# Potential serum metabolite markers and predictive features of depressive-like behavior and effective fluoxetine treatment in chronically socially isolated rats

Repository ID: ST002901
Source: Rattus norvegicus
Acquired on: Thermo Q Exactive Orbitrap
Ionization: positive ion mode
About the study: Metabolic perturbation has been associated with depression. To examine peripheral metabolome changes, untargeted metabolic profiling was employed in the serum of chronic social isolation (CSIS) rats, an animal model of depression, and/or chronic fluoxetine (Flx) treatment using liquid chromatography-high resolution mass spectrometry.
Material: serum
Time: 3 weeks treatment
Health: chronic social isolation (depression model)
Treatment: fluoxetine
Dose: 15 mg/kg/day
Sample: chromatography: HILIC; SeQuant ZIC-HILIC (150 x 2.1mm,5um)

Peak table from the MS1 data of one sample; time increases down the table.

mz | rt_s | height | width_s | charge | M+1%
320.156 | 969 | 1.5e5 | 13 | - | -
83.068 | 969 | 1.4e5 | 13 | - | -
107.060 | 969 | 1.2e5 | 13 | - | -
134.071 | 969 | 1.1e5 | 13 | - | -
365.065 | 969 | 9.1e4 | 13 | - | -
167.092 | 969 | 8.7e4 | 13 | - | -
100.055 | 969 | 8.4e4 | 13 | - | -
94.048 | 969 | 5.5e4 | 13 | - | -
120.095 | 969 | 5.4e4 | 13 | - | -
279.154 | 969 | 5.0e4 | 20 | - | -
152.107 | 969 | 4.7e4 | 20 | - | -
68.049 | 969 | 4.7e4 | 26 | - | -
387.046 | 969 | 4.3e4 | 16 | - | -
148.097 | 969 | 4.3e4 | 251 | - | -
127.050 | 969 | 4.2e4 | 36 | - | -
150.091 | 969 | 3.7e4 | 33 | - | -
121.039 | 969 | 3.6e4 | 16 | - | -
362.180 | 969 | 3.2e4 | 43 | - | -
179.056 | 969 | 3.1e4 | 16 | - | -
122.060 | 969 | 2.5e4 | 53 | - | -
235.089 | 969 | 2.4e4 | 129 | - | -
165.081 | 972 | 9.0e4 | 16 | - | -
296.115 | 972 | 6.0e4 | 13 | - | -
377.091 | 972 | 5.4e4 | 16 | - | -
136.087 | 972 | 4.6e4 | 36 | - | -
289.149 | 976 | 7.6e4 | 16 | - | -
83.074 | 976 | 3.6e4 | 26 | - | -
318.129 | 979 | 4.5e4 | 53 | - | -
123.085 | 982 | 1.7e6 | 162 | - | -
90.055 | 982 | 1.2e6 | 16 | - | -
114.066 | 982 | 8.0e5 | 33 | - | -
219.082 | 982 | 1.9e5 | 13 | - | -
116.107 | 982 | 1.9e5 | 20 | - | -
260.171 | 982 | 1.2e5 | 10 | - | -
143.118 | 982 | 1.0e5 | 26 | - | -
253.129 | 982 | 7.5e4 | 13 | - | -
126.091 | 982 | 4.6e4 | 118 | - | -
242.102 | 982 | 4.2e4 | 112 | - | -
83.081 | 982 | 4.0e4 | 29 | - | -
141.983 | 982 | 3.7e4 | 30 | - | -
